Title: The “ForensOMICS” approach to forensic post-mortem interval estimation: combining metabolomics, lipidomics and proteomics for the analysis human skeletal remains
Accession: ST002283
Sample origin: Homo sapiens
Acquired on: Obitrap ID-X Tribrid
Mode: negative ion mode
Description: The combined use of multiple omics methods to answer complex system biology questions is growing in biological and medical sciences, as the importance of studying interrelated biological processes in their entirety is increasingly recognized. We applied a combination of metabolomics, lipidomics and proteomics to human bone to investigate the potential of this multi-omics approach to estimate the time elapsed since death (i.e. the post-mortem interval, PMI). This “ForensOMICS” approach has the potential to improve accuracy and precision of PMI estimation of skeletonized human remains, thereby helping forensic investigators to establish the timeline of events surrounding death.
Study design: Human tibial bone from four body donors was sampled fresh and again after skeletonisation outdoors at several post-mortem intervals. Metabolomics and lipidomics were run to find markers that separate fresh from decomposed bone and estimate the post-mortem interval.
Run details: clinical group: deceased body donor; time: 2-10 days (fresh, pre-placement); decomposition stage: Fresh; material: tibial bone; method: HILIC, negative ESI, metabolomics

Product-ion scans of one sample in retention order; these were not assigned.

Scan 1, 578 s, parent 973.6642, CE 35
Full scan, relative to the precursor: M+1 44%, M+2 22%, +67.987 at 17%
strong (>30%): 158.9773 777.5500 795.5602 909.6443
medium (5-30%): 100.9327 103.9488 130.9828 166.1163 794.5597 908.5200 954.3696

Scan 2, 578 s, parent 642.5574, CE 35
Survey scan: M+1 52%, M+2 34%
strong (>30%): 463.2707 464.2743 506.3205 596.3694
medium (5-30%): 88.9088 104.9848 326.7982 367.3098 395.3314 505.3181 642.5577

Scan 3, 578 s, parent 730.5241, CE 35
strong (>30%): 462.2880 552.3387 558.4128 594.3857 684.4360 730.5303
medium (5-30%): 261.1324 375.2400 447.2778 480.2978 554.3170
weak (<5%): 84.9959 194.8055 194.8502 241.1335 336.0038 459.0642 476.1906 543.3889 572.2563 612.3929 638.1852

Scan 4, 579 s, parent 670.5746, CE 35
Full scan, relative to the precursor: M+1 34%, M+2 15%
strong (>30%): 122.9887 309.3341 399.4436 405.0088 436.0410 477.9670 515.5494 532.6437 630.2946

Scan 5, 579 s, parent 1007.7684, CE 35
strong (>30%): 124.9472 129.0280 139.1451 146.9225 164.0958 192.9274 208.0517 303.1932 313.0209 322.2714 478.1714 522.0361 693.7254 732.9767 749.5357 823.6352

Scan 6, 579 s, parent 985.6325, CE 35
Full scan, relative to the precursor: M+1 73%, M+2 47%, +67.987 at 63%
strong (>30%): 102.9561 800.6699
medium (5-30%): 121.0786 124.9192 127.8938 140.0232 205.8093 206.8398 293.3324 296.8325 418.8590 725.1445 743.8794 805.0549 899.7598

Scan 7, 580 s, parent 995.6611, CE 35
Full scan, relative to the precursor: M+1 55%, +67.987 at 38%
strong (>30%): 112.9849 799.6667
medium (5-30%): 168.0421 180.9721
weak (<5%): 101.0073 136.0701 174.8736 244.8006 320.7770

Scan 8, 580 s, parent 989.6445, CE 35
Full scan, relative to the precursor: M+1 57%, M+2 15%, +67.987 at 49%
strong (>30%): 146.9603 174.9550
medium (5-30%): 118.9656 883.6245 943.7886
weak (<5%): 104.0219 154.9360 164.8887 241.8849 319.9389 321.1905 322.9706 395.4573 422.0759 455.6524 538.4769 557.3126

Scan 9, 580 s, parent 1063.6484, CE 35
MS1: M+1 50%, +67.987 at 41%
strong (>30%): 112.9848 248.9590
medium (5-30%): 180.9728 238.2555 245.9377 277.7511 302.9382 346.7183 361.3023 440.9514 451.3320 465.9848 580.9642 608.6334 756.2554 799.6708 1008.9692 1042.0576

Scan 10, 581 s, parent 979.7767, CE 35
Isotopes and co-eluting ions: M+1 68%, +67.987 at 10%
strong (>30%): 164.9261 933.6661
medium (5-30%): 100.0595 120.9267 136.9318 164.9560 169.7987 216.1617 235.1587 242.9445 563.0998 563.4440 604.3769 954.2485

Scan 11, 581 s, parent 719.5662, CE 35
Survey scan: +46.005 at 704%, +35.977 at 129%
strong (>30%): 628.5272 674.5681
medium (5-30%): 112.9857 222.2302 267.0165 400.3967 432.3436

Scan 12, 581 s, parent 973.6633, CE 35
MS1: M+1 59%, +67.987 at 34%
strong (>30%): 777.5509 795.5595
medium (5-30%): 106.1306 111.9028 128.9222 130.9827 135.9665 141.9154 153.8781 158.9777 211.0624 217.2135 283.7823 344.7448 359.8250 417.1889 464.1449 480.0356 708.4575 909.6430

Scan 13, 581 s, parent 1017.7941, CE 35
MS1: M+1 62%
strong (>30%): 114.9499 209.7982 238.8210 504.3947 622.1880 835.5573 952.8666

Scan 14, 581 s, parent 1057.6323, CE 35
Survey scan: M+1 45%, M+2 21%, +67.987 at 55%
strong (>30%): 174.9550
medium (5-30%): 146.9607 242.9422 257.0947 261.8287 262.3298 292.9339 293.2300 306.7443 416.4859 487.0341 675.6536 811.8362

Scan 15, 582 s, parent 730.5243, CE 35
strong (>30%): 462.2880 552.3386 558.4130 594.3856 684.4358
medium (5-30%): 375.2408 447.2778 480.2989
weak (<5%): 98.9174 305.9186 342.8144 489.3264 554.3175 674.3512

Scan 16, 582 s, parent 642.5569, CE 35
strong (>30%): 463.2724 464.2734 506.3210 596.3705
medium (5-30%): 251.2663 439.6503 505.3190 515.8300 613.2169

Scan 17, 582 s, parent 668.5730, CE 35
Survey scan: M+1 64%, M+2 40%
strong (>30%): 99.0183 115.9367 199.2517 350.1764 535.4398 622.6028 668.5739

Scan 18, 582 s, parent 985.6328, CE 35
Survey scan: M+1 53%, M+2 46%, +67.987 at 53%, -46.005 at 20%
strong (>30%): 213.2517 303.2836 528.7496 800.6711
medium (5-30%): 121.9863 150.8930

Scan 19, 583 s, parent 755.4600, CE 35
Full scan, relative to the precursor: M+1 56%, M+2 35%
strong (>30%): 577.3577 619.4039 709.4551
medium (5-30%): 130.1551 134.1051 136.8543 164.9931 199.1901 248.8624 256.9845 301.1878 318.7988 577.3148 709.6514
weak (<5%): 98.9552

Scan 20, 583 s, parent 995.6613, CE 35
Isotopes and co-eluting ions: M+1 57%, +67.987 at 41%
strong (>30%): 112.9849 799.6664
medium (5-30%): 115.0073 129.9144 180.9722 213.9772 289.9101 371.2976 498.5526 502.1739 509.3077

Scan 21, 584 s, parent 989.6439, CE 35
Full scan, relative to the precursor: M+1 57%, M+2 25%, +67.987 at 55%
strong (>30%): 146.9603 174.9549 943.7797
medium (5-30%): 104.1358 105.9501 134.0163 728.8277

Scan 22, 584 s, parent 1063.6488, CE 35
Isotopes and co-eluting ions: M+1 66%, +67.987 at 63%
strong (>30%): 112.9848 248.9586
medium (5-30%): 141.8573 159.0246 205.9898 263.1332 293.0253 326.3411 475.6541 564.6538 837.5129

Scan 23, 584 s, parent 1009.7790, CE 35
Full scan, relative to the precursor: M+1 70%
strong (>30%): 104.0028 106.0662 151.9753 169.1103 334.9110 378.3216 449.4999 500.8590 532.9127 577.1041 619.2075

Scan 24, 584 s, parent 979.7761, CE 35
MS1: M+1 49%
strong (>30%): 933.6680
medium (5-30%): 105.1234 106.0820 106.0860 112.9904 145.0926 153.0910 173.9034 286.3494 309.2162 403.0600 491.2808 537.1390 697.6862 801.5723

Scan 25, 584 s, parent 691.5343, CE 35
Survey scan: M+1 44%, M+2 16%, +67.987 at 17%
strong (>30%): 628.5199 646.5306 646.6104
medium (5-30%): 390.3712
weak (<5%): 105.9550 178.9135 237.2213 263.2359 347.3295 364.3550 365.3397 401.9542 518.5900 598.5901

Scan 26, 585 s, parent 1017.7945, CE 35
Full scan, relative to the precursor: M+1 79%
strong (>30%): 117.0674 278.7505 421.6669 463.8707 539.8635 694.6307 952.1358

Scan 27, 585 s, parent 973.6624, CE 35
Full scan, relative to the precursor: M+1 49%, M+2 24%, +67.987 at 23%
strong (>30%): 777.5505 795.5599
medium (5-30%): 99.9168 121.8679 366.0726 377.3256 518.0784 557.6372 567.5749 801.8988 868.4322 909.6461

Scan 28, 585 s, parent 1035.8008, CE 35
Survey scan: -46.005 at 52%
strong (>30%): 145.0018 170.8275 183.7837 316.9821 350.2848 408.3642 808.1997 900.0046 976.2846

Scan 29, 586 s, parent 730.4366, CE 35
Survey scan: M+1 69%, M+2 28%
strong (>30%): 462.2883 463.2906 553.3400 595.3870 685.4387
medium (5-30%): 96.0527 304.1454 317.3375 376.2419 416.4257 438.8950 441.1336 478.4877 490.3290 524.0978 552.3358 594.3801 633.7858

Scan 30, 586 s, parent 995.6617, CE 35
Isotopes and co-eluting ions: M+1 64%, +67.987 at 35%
strong (>30%): 106.0293 112.9850 309.8331 483.0374 560.8201 799.6630 821.8418
medium (5-30%): 106.0356

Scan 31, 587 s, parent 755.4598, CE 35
strong (>30%): 577.3574 619.4038 709.4548 709.6516
medium (5-30%): 121.1393 262.1927 275.0370 317.6758 395.4316 439.8155
weak (<5%): 95.9829 106.0075

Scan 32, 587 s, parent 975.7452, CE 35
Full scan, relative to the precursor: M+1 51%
strong (>30%): 125.1409 205.1135 212.8002 225.1592 352.3606 432.7599 540.3906 609.2811 796.5532 797.5615 951.0963
medium (5-30%): 99.1272

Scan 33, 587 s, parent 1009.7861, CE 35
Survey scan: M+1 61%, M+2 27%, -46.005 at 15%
strong (>30%): 106.0651 128.9995 133.0878 447.2070

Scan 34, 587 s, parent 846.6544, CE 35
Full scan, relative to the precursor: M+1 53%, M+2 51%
strong (>30%): 846.6561
medium (5-30%): 102.9162 142.0778 147.1014 229.2709 319.0410 403.1677 456.9244 510.1917 552.2690 810.6737

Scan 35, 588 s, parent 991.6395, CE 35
strong (>30%): 109.1039 112.9849 124.8833 139.9602 186.9011 558.4591 600.2739 744.4251 892.3712

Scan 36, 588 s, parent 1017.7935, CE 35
strong (>30%): 286.9818 374.1847 448.1097 468.7422

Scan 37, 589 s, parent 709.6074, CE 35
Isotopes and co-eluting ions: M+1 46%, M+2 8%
strong (>30%): 92.9761 112.9856 113.0910 336.8212 432.9394 439.7895

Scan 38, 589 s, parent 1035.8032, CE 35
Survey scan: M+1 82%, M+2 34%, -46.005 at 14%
strong (>30%): 103.8533 108.0860 152.9815 209.8642 250.8055 303.8626 307.6721 358.1447 390.3473 456.7345 514.5421 628.8869 855.2908 937.4214 938.9363

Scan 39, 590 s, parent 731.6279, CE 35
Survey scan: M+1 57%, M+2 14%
strong (>30%): 84.0090 463.2906 553.3402 595.3879 646.6169 685.4380
medium (5-30%): 115.0012 118.1182 390.3747 446.0762 462.2876 481.4350 552.3362 567.2177

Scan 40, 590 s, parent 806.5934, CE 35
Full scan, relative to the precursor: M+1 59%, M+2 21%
strong (>30%): 100.9330 158.9745 628.5205 760.6163
medium (5-30%): 115.9200 627.5178
weak (<5%): 609.5090 610.5105 670.5678 742.6061 759.6130

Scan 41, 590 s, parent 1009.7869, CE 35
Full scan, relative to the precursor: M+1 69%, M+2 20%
strong (>30%): 99.0871 106.0218 109.9137 112.9850 221.9825 286.7353 291.6826 310.0500 380.2578 461.4326 700.0327 737.8278 967.7579

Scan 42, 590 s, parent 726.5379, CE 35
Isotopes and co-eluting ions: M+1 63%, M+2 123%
strong (>30%): 84.9016 112.9855 170.9881 432.3026

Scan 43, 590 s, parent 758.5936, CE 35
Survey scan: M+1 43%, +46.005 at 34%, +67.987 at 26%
strong (>30%): 110.9750
medium (5-30%): 164.0715 171.8448 173.1717 174.1744 210.1229 579.1014 580.3614 619.9073 712.4553
weak (<5%): 116.9096

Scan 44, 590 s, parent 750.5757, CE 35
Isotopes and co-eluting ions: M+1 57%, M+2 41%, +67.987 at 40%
strong (>30%): 102.9561
medium (5-30%): 85.8919 90.9408 92.0017 116.0315 127.0961 130.1179 141.0325 211.8634 241.7978 273.8196 295.0912 310.0032 464.0630 740.1259

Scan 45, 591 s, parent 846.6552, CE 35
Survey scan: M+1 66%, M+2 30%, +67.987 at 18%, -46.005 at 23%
strong (>30%): 846.6555
medium (5-30%): 106.0619 106.0657 109.8739 135.1790 216.0610 238.7296 310.8638 345.6806 449.4713 629.8686 808.1409 833.4086

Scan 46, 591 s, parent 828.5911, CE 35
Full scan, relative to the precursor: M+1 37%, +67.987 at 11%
strong (>30%): 112.9849
medium (5-30%): 106.0669 144.1478 145.9509 159.9730 180.9718 196.9838 272.8884 293.7428 382.2958 467.7911 559.7741 594.0745 788.0630
weak (<5%): 99.8616 102.9658 109.0686 181.9699

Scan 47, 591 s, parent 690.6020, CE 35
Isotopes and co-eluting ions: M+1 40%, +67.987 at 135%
strong (>30%): 554.3367 614.5844 644.3839
medium (5-30%): 285.9338

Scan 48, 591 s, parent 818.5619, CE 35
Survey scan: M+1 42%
strong (>30%): 102.9561 682.5362
medium (5-30%): 131.8388 162.9550 170.9428 249.1050 263.1350 266.7538 308.0663 323.6894 513.7653

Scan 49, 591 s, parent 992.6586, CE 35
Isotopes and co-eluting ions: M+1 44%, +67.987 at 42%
strong (>30%): 111.8633 112.9850 129.0082 133.9801 144.0695 146.9608 150.9701 216.8769 330.8398 426.8035 485.1058 577.9365

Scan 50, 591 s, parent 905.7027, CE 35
strong (>30%): 97.0786 107.8903 108.8985 115.0036 123.0759 229.0216 458.8315 538.8051 804.0020 898.4135 901.2964

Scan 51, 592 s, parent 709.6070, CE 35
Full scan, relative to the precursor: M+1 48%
strong (>30%): 102.1032 105.9555 112.9856 121.8619 325.1610 336.2815 375.8589 411.7979 514.4185 670.8523

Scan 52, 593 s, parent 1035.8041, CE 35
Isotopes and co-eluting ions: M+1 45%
strong (>30%): 113.0679 113.1189 115.1046 128.9579 144.0483 287.8905

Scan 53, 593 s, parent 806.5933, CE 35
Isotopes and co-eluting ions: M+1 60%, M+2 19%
strong (>30%): 158.9745 628.5201 760.6160
medium (5-30%): 100.9329 115.9199 627.5173
weak (<5%): 610.5067 730.5678 742.6009 759.6102

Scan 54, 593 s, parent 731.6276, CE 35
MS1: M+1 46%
strong (>30%): 84.0091 462.2879 463.2900 553.3408 595.3881 685.4384
medium (5-30%): 84.0065 220.0917 343.2613 383.8399 390.3737 523.5961 552.3383 553.0355 594.3846 646.6178

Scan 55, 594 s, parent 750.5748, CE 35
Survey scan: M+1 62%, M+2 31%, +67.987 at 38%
strong (>30%): 102.9560
medium (5-30%): 102.0895 109.0837 120.0004 125.9109 138.1092 173.8366 195.9208 252.0887 267.3047 321.3708 325.3716 342.7217 342.8886 355.9885 482.3132 499.4974

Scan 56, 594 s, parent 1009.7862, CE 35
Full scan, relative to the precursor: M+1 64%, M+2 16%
strong (>30%): 109.0624 167.0932 240.0202 414.8253 456.6949 809.0186

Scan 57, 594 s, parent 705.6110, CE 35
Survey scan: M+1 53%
strong (>30%): 84.0090 364.3584 620.6006
medium (5-30%): 122.8562 287.0905 299.8381

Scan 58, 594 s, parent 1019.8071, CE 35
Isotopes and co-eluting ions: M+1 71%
strong (>30%): 117.0128 117.9097 193.1664 208.9774 236.9742 330.6607 451.8626

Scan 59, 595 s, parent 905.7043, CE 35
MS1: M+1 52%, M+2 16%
strong (>30%): 133.1640 150.8748 184.7920 253.8088 258.2521 260.9618 501.8845 598.4131 744.1426 853.9836

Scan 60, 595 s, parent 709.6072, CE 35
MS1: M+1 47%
strong (>30%): 112.9855 212.1733 376.3665 409.2468 461.7129 479.6857 607.2745
